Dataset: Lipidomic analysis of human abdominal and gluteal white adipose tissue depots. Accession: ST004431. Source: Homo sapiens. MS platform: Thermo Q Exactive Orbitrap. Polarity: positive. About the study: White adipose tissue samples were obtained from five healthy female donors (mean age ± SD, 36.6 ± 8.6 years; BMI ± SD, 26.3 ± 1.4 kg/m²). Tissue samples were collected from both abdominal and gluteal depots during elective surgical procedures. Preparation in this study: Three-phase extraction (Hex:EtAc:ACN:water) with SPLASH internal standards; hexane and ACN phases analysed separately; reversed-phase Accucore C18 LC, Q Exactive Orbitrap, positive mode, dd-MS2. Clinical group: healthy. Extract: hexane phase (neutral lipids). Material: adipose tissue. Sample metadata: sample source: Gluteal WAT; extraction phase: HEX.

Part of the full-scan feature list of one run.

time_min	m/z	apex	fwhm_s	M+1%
7.95	575.5043	5.7e4	13	-
7.95	479.2628	5.6e4	24	-
8.00	328.2572	1.1e5	72	-
8.00	558.4743	9.6e4	24	-
8.00	293.1740	5.5e4	27	-
8.04	355.2849	8.4e5	32	23
8.04	850.2530	7.5e5	11	79
8.04	694.4610	5.8e5	11	-
8.04	530.4428	3.0e5	24	31
8.04	911.6609	9.5e4	16	-
8.04	651.8673	6.9e4	24	-
8.09	546.4896	1.6e5	29	38
8.09	344.2438	6.9e4	21	-
8.09	644.4939	6.3e4	24	-
8.09	615.4887	5.9e4	43	-
8.13	626.2170	1.7e6	16	57
8.13	371.1020	9.5e4	27	-
8.13	481.2852	6.6e4	85	-
8.13	259.9162	6.1e4	21	-
8.13	424.2033	5.9e4	19	-
8.17	467.3179	3.4e5	16	-
8.17	475.3798	2.2e5	37	34
8.17	445.3360	1.4e5	16	-
8.17	513.3364	7.7e4	16	-
8.17	372.0667	6.9e4	120	-
8.22	497.3617	3.1e5	37	34
8.22	261.2219	5.5e4	21	-
8.26	270.2798	1.2e5	168	-
8.26	317.1156	8.1e4	157	-
8.26	520.3338	5.8e4	37	-
8.31	582.4744	2.0e5	11	-
8.31	642.4725	7.5e4	154	-
8.35	569.3651	2.4e5	21	35
8.35	483.8434	8.3e4	98	-
8.35	476.3088	8.3e4	242	-
8.35	458.3488	6.9e4	109	-
8.40	576.4672	4.0e5	21	35
8.40	450.3473	3.1e5	11	-
8.40	428.3654	1.7e5	11	-
8.40	652.5531	8.4e4	186	-
8.40	594.4469	7.4e4	16	-
8.40	376.2706	6.6e4	32	-
8.40	454.8665	6.3e4	24	-
8.44	933.7770	1.1e6	11	62
8.44	569.3864	3.8e5	19	35
8.44	564.4307	2.9e5	19	37
8.44	978.8354	2.8e5	11	-
8.44	1192.8058	1.7e5	16	-
8.44	585.3599	7.9e4	13	-
8.44	485.3622	6.1e4	13	-
8.44	549.4888	5.6e4	27	-
8.48	616.4613	5.5e4	29	-
8.53	395.3318	3.7e5	11	-
8.53	369.2645	6.0e4	35	-
8.53	409.2726	5.9e4	128	-
8.57	948.7879	1.3e5	13	-
8.57	252.1892	9.8e4	287	-
8.57	411.1199	6.1e4	66	-
8.57	585.5298	5.9e4	51	-
8.62	1199.7765	3.9e5	11	-
8.62	494.5672	1.7e5	27	36
8.62	655.5720	8.2e4	356	-
8.62	414.8686	6.7e4	90	-
8.62	536.3905	6.5e4	19	-
8.62	325.2379	6.0e4	21	-
8.66	765.6455	6.5e4	45	-
8.66	417.3468	6.0e4	74	-
8.71	504.8612	6.8e4	69	-
8.71	518.3706	6.0e4	43	-
8.71	372.1670	5.8e4	35	-
8.71	272.2227	5.8e4	24	-
8.75	409.3112	1.0e6	11	31
8.75	342.2281	5.4e4	21	-
8.75	768.7068	5.1e4	16	-
8.80	422.3428	3.4e5	11	-
8.80	511.3779	9.0e4	21	-
8.80	429.2614	5.7e4	21	-
8.84	351.1001	1.9e5	176	-
8.84	337.2358	6.3e4	67	-
8.88	609.3269	8.9e4	11	-
8.88	354.8952	6.3e4	56	-
8.88	499.0802	6.1e4	40	-
8.93	438.3483	5.9e5	11	-
8.93	416.3648	2.9e5	11	-
8.93	469.3669	1.9e5	11	-
8.93	447.3846	6.5e4	13	-
8.93	722.5948	5.0e4	16	-
8.97	645.4686	5.7e4	16	-
8.97	261.0930	5.5e4	16	-
8.97	532.8833	5.1e4	24	-
9.02	383.3318	1.2e5	37	-
9.02	349.0609	6.9e4	45	-
9.02	494.8311	5.5e4	32	-
9.06	924.2722	6.6e5	11	77
9.06	607.3929	3.6e5	11	-
9.06	385.1548	6.5e4	48	-
9.11	652.4505	2.8e5	11	-
9.11	436.8717	1.2e5	346	-
9.11	449.3619	8.9e4	19	-
9.11	452.2349	6.0e4	56	-
